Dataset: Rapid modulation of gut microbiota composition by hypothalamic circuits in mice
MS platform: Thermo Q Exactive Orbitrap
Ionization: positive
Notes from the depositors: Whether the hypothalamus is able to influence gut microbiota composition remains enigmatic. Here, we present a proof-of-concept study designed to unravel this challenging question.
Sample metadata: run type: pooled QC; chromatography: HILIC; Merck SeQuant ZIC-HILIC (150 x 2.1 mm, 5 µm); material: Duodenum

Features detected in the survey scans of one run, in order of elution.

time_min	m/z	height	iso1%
19.47	330.2785	2.7e4	-
19.52	121.9744	5.7e4	-
19.52	161.1648	5.0e4	-
19.52	195.9933	3.3e4	-
19.52	158.9219	2.9e4	-
19.52	202.1437	2.5e4	-
19.52	218.9809	2.5e4	-
19.57	83.0582	4.2e5	-
19.57	83.0810	1.3e5	-
19.57	223.9615	3.2e4	-
19.57	184.1080	3.1e4	-
19.57	240.9435	3.0e4	-
19.57	137.1032	2.7e4	-
19.63	83.0405	1.2e5	-
19.63	208.9183	9.7e4	-
19.63	250.9027	4.6e4	-
19.63	639.5741	3.4e4	-
19.63	181.8993	3.2e4	-
19.63	232.9118	2.5e4	-
19.73	239.1487	2.7e4	-
19.79	122.0844	1.0e6	-
19.79	131.1291	7.0e5	-
19.79	91.0583	4.9e5	-
19.79	94.0620	2.5e5	-
19.79	114.0622	1.8e5	-
19.79	91.0520	1.3e5	-
19.79	165.9254	1.1e5	-
19.79	227.1388	4.0e4	-
19.79	87.0553	3.5e4	-
19.79	155.1269	2.8e4	-
19.79	225.2071	2.6e4	-
19.84	96.9218	2.9e4	-
19.84	144.1383	2.6e4	-
19.84	169.1334	2.6e4	-
19.89	230.9148	3.4e4	-
19.89	126.1277	2.8e4	-
19.95	158.0811	3.5e4	-
19.95	250.9722	3.2e4	-
20.00	113.0840	6.5e4	-
20.00	136.0869	4.7e4	-
20.00	129.1046	3.2e4	-
20.05	188.1757	5.6e5	10
20.11	103.1230	1.1e5	-
20.11	83.0665	2.9e4	-
20.16	110.0600	1.0e5	-
20.16	214.1184	2.7e4	-
20.21	141.1134	5.2e5	-
20.21	152.0220	3.4e4	-
20.21	127.0325	3.2e4	-
20.27	196.0038	2.7e4	-
20.32	210.9637	1.2e5	-
20.32	181.9882	9.4e4	-
20.32	203.0086	5.4e4	-
20.32	134.0712	3.4e4	-
20.32	189.1021	2.8e4	-
20.37	159.1491	1.1e5	-
20.37	251.9901	6.8e4	-
20.37	92.0592	5.1e4	-
20.37	237.9244	4.1e4	-
20.37	114.0733	3.8e4	-
20.37	132.1070	3.5e4	-
20.43	125.9858	2.3e5	-
20.43	186.0185	1.0e5	-
20.43	268.9802	1.0e5	-
20.43	142.0974	7.3e4	-
20.43	220.9343	7.1e4	-
20.43	222.0548	5.3e4	-
20.43	222.9983	3.8e4	-
20.43	224.9712	3.5e4	-
20.43	212.9793	2.9e4	-
20.43	329.9325	2.9e4	-
20.43	168.0098	2.6e4	-
20.43	235.1186	2.5e4	-
20.43	182.1539	2.5e4	-
20.48	181.0283	6.6e5	6
20.48	208.0392	4.9e5	7
20.48	225.0293	3.9e5	8
20.48	184.0029	2.7e5	-
20.48	193.9736	2.7e5	-
20.48	102.0338	1.8e5	-
20.48	122.5470	1.4e5	-
20.48	296.9703	7.9e4	-
20.48	139.0178	7.6e4	-
20.48	312.9424	6.5e4	-
20.48	313.9603	6.2e4	-
20.48	171.0056	6.0e4	-
20.48	140.0015	5.8e4	-
20.48	255.9437	3.2e4	-
20.53	227.0337	1.4e5	-
20.53	213.0181	7.3e4	-
20.53	129.1385	7.0e4	-
20.53	207.9892	6.3e4	-
20.53	200.0229	3.5e4	-
20.59	104.0706	8.3e5	-
20.59	118.0662	1.1e5	-
20.59	186.0073	8.6e4	-
20.59	114.0551	6.1e4	-
20.59	192.0766	5.1e4	-
20.59	244.0351	4.9e4	-
20.59	241.0491	3.2e4	-
20.59	174.1124	3.0e4	-
20.64	241.9613	5.6e4	-
20.64	142.9759	3.0e4	-
20.69	183.9448	3.2e4	-
20.69	211.1076	2.6e4	-
20.75	114.0622	1.7e5	-
20.75	662.5707	4.6e4	-
20.75	227.9537	4.5e4	-
20.75	243.9584	2.6e4	-
20.80	150.0583	8.5e5	-
20.80	79.9897	5.4e5	-
20.80	141.1134	5.0e5	-
20.80	114.0913	1.6e5	-
20.80	215.1389	7.5e4	-
20.80	155.0925	5.0e4	-
20.80	217.1545	5.0e4	-
20.80	348.3103	4.9e4	-
20.80	172.1331	4.0e4	-
20.80	190.1072	3.5e4	-
20.80	212.1028	3.1e4	-
20.80	158.1539	3.1e4	-
20.80	294.2271	3.0e4	-
20.80	172.0967	3.0e4	-
20.80	192.1018	2.9e4	-
20.80	230.1748	2.8e4	-
20.80	202.1437	2.7e4	-
20.80	186.0760	2.6e4	-
20.80	658.5381	2.5e4	-
20.85	170.1286	3.0e4	-
20.85	95.0635	2.7e4	-
20.96	81.0423	1.0e5	-
20.96	95.0572	3.0e4	-
20.96	183.0877	2.6e4	-
21.01	140.1069	3.4e4	-
21.07	144.9821	1.3e6	-
21.07	89.0791	4.4e4	-
21.07	312.9310	4.0e4	-
21.07	115.1229	3.3e4	-
21.07	172.1079	3.0e4	-
21.07	285.9123	2.9e4	-
21.07	141.9833	2.7e4	-
21.07	216.1956	2.5e4	-
21.12	79.9898	5.3e5	-
21.12	125.1073	6.7e4	-
21.17	106.0457	1.3e5	-
21.17	610.5402	8.7e4	-
21.17	174.1277	3.8e4	-
21.17	95.0240	3.5e4	-
21.17	127.0325	3.3e4	-
21.17	243.0019	2.8e4	-
21.17	198.0041	2.7e4	-
21.17	124.0393	2.6e4	-
21.23	76.0393	8.3e5	-
21.28	85.0607	2.8e4	-
21.33	373.3135	2.6e4	-
21.33	137.1073	2.5e4	-
21.39	146.0600	2.5e4	-
21.44	115.0695	1.3e6	-
21.44	150.0583	1.2e6	-
21.44	123.0552	9.8e5	-
21.44	61.0399	7.5e5	-
21.44	86.0964	6.9e5	-
21.44	114.0621	2.7e5	-
21.44	91.0520	2.4e5	-
21.44	131.0814	1.4e5	-
21.44	79.0430	1.3e5	-
21.44	110.0600	1.2e5	-
21.44	77.0912	1.2e5	-
21.44	138.1157	1.1e5	-
21.44	77.0426	9.0e4	-
21.44	114.0335	7.5e4	-
21.44	152.0541	5.3e4	-
21.44	142.9385	4.6e4	-
21.44	152.0220	3.0e4	-
21.44	168.0654	2.7e4	-
21.49	79.9898	6.0e5	-
21.49	114.0625	1.8e5	-
21.49	116.1070	9.0e4	-
21.49	114.0743	4.3e4	-
21.49	171.1127	3.4e4	-
21.49	184.1080	3.2e4	-
21.55	114.0731	4.6e4	-
21.60	144.9821	1.3e6	-
21.60	118.0662	1.3e5	-
21.65	121.0841	4.5e4	-
21.65	172.1524	4.4e4	-
21.65	142.0611	4.1e4	-
21.65	639.5737	3.5e4	-
21.65	188.1281	3.4e4	-
21.65	215.9797	3.2e4	-
21.65	112.0393	2.9e4	-
21.65	144.1383	2.6e4	-
21.71	150.0583	8.4e5	-
21.71	83.0579	3.5e5	-
21.71	121.0648	2.0e5	-
21.71	96.0443	1.4e5	-
21.71	199.1076	5.5e4	-
21.71	426.3207	4.5e4	-
21.71	210.1124	4.1e4	-
21.71	636.5537	3.8e4	-
21.71	156.0654	3.1e4	-
21.71	139.0946	3.1e4	-
21.71	267.9624	3.0e4	-
21.71	223.9615	2.8e4	-
21.71	174.9533	2.7e4	-
21.71	138.0429	2.7e4	-
21.71	173.1284	2.7e4	-
21.71	136.0427	2.6e4	-
21.76	141.1134	5.1e5	-
21.76	61.0287	2.4e5	-
21.76	69.0449	1.5e5	-
21.76	111.0898	6.8e4	-
21.76	192.0767	4.2e4	-
21.76	123.0997	3.9e4	-
21.76	135.0916	3.1e4	-
21.76	73.0761	2.9e4	-
21.76	216.1956	2.9e4	-
21.76	202.1801	2.6e4	-
21.81	83.0629	2.8e5	-
21.81	129.1046	3.2e4	-
21.81	348.0697	3.1e4	-
21.81	174.1124	2.6e4	-
21.87	292.2266	3.9e4	-
21.87	195.0054	3.3e4	-
21.87	124.0392	2.7e4	-
21.87	164.9205	2.6e4	-
21.92	231.1701	4.3e4	-
22.03	110.0599	8.6e4	-
22.08	132.0768	4.4e5	-
22.29	114.0336	5.4e4	-
22.35	141.1134	4.7e5	-
22.35	114.0628	1.6e5	-
22.35	114.0998	3.7e4	-
22.35	230.1861	2.8e4	-
22.40	174.1349	4.2e4	-
22.46	88.0757	8.7e5	-
22.46	226.9360	4.2e4	-
22.51	116.0706	1.3e6	-
22.51	144.9821	1.3e6	-
22.51	76.0394	6.4e5	-
22.51	210.1236	2.5e4	-
22.62	238.0991	5.3e4	-
22.62	198.0041	2.5e4	-
22.67	123.0552	7.4e5	-
22.67	141.1134	5.1e5	-
22.67	155.9738	3.5e4	-
22.78	105.9534	2.7e4	-
22.83	110.0600	1.0e5	-
23.04	144.9821	1.3e6	-
23.04	83.0579	3.0e5	-
23.04	83.0401	1.2e5	-
23.04	127.0325	2.7e4	-
23.04	228.0073	2.6e4	-
23.10	114.0621	1.3e5	-
23.10	135.0028	7.4e4	-
23.10	114.0344	4.3e4	-
23.10	164.1070	3.3e4	-
23.10	183.9651	3.2e4	-
23.10	243.9414	2.6e4	-
23.10	241.9613	2.5e4	-
23.15	104.0706	7.6e5	-
23.15	158.9640	8.2e4	-
23.15	164.9204	2.8e4	-
23.21	79.9898	5.2e5	-
23.21	142.9480	8.4e4	-
23.21	293.8955	5.8e4	-
23.21	126.1025	2.7e4	-
23.21	335.8797	2.5e4	-
23.26	227.9254	4.1e4	-
23.31	104.0706	7.6e5	-
23.31	175.9542	8.0e4	-
23.31	114.0991	4.3e4	-
23.37	61.0399	2.6e5	-
23.37	178.1226	6.3e4	-
23.37	95.0634	3.1e4	-
23.37	266.8765	3.0e4	-
23.37	112.0393	2.5e4	-
23.42	286.6915	4.1e4	-
23.42	121.0719	2.7e4	-
23.42	202.1549	2.7e4	-
23.42	373.3135	2.5e4	-
23.47	123.0916	2.9e4	-
23.53	90.9766	1.3e5	-
23.53	157.1335	2.8e4	-
23.53	189.1021	2.8e4	-
23.53	441.3398	2.6e4	-
23.69	75.0917	4.1e4	-
23.69	81.0646	3.7e4	-
23.74	135.0916	3.0e4	-
23.74	132.0032	2.8e4	-
23.74	85.0607	2.6e4	-
23.74	168.1018	2.6e4	-
23.79	115.0695	1.0e6	-
23.79	130.1590	8.0e5	-
23.79	141.1134	5.0e5	-
23.79	184.9855	4.6e5	5
23.79	72.0809	3.7e5	-
23.79	139.9879	1.5e5	-
23.79	634.5402	9.5e4	-
23.79	181.0143	8.5e4	-
23.79	200.9966	6.9e4	-
23.79	638.5716	6.8e4	-
23.79	217.1545	5.0e4	-
23.79	215.9837	4.5e4	-
23.79	211.9463	3.5e4	-
23.79	139.0946	3.0e4	-
23.85	76.0393	7.5e5	-
23.85	104.0706	7.0e5	-
23.85	226.0119	1.6e5	-
23.85	141.9833	8.2e4	-
23.85	243.0020	7.8e4	-
23.85	228.0074	6.6e4	-
23.85	131.5335	2.9e4	-
23.85	159.1240	2.8e4	-
23.85	188.9785	2.6e4	-
23.85	254.6528	2.5e4	-
23.90	201.9756	1.4e5	-
23.90	203.9711	5.5e4	-
23.96	199.0012	2.3e5	-
23.96	114.0623	1.4e5	-
23.96	83.0404	1.3e5	-
24.01	79.9898	5.1e5	-
24.01	118.0663	1.4e5	-
24.01	203.1390	1.2e5	-
24.01	175.1076	1.0e5	-
24.01	215.1390	9.0e4	-
24.01	144.0808	8.3e4	-
24.01	192.0766	5.0e4	-
24.01	227.1388	3.6e4	-
24.12	114.0345	3.3e4	-
24.28	123.0552	7.0e5	-
24.28	74.0601	6.6e5	-
24.28	376.3412	2.8e4	-
24.28	131.1291	2.6e4	-
24.33	141.1134	4.4e5	-
24.33	195.9934	4.6e4	-
24.33	635.5431	4.3e4	-
24.39	244.9974	3.2e4	-
24.39	152.1181	2.6e4	-
24.39	182.1539	2.5e4	-
24.44	79.9898	5.2e5	-
24.44	283.1033	2.6e4	-
24.50	90.0942	3.4e4	-
24.50	217.9792	2.5e4	-
24.55	79.0430	2.6e4	-
24.60	107.9668	1.3e6	-
24.60	76.0393	1.0e6	-
24.60	72.0809	3.8e5	-
24.60	81.0258	3.2e4	-
24.60	190.1073	2.8e4	-
24.60	92.0592	2.6e4	-
24.66	88.0757	7.7e5	-
24.71	144.9821	1.3e6	-
24.71	225.2072	9.0e4	-
24.71	110.0600	8.8e4	-
24.71	155.9738	3.6e4	-
24.76	104.0706	7.3e5	-
24.76	83.0804	1.4e5	-
24.76	114.0990	4.6e4	-
24.76	388.3051	3.9e4	-
24.76	111.0441	3.6e4	-
24.76	142.0974	3.0e4	-
24.76	188.1281	2.6e4	-
24.76	252.8997	2.5e4	-
24.82	81.0425	1.0e5	-
24.82	216.1957	3.2e4	-
24.82	250.9722	3.1e4	-
24.82	216.0063	2.9e4	-
24.82	164.0918	2.9e4	-
24.82	295.2266	2.6e4	-
24.87	292.2267	3.5e4	-
24.92	94.0525	3.4e5	-
24.92	95.0634	3.4e4	-
24.98	74.0965	1.4e6	-
25.14	90.0884	3.9e4	-
25.19	441.3396	2.5e4	-
25.24	83.0804	1.5e5	-
25.30	197.0007	4.6e5	7
25.30	141.1134	3.8e5	-
25.30	180.9897	1.2e5	-
25.30	195.0053	2.9e4	-
25.30	137.1073	2.6e4	-
25.35	90.0942	3.3e4	-
25.67	82.0481	6.5e5	-
25.67	79.9898	5.0e5	-
25.67	84.0574	4.0e5	-
25.67	95.0635	4.6e4	-
25.67	191.9620	3.2e4	-
25.72	74.0601	4.3e5	-
25.72	201.9909	7.8e4	-
25.72	114.0739	3.2e4	-
25.72	154.0722	2.7e4	-
25.78	104.0706	1.0e6	-
25.78	190.1072	3.2e4	-
25.78	208.1331	2.6e4	-
25.88	74.0964	1.2e6	-
25.88	84.0574	4.7e5	-
25.88	81.0486	4.1e4	-
25.94	123.0552	6.6e5	-
25.94	88.0757	5.6e5	-
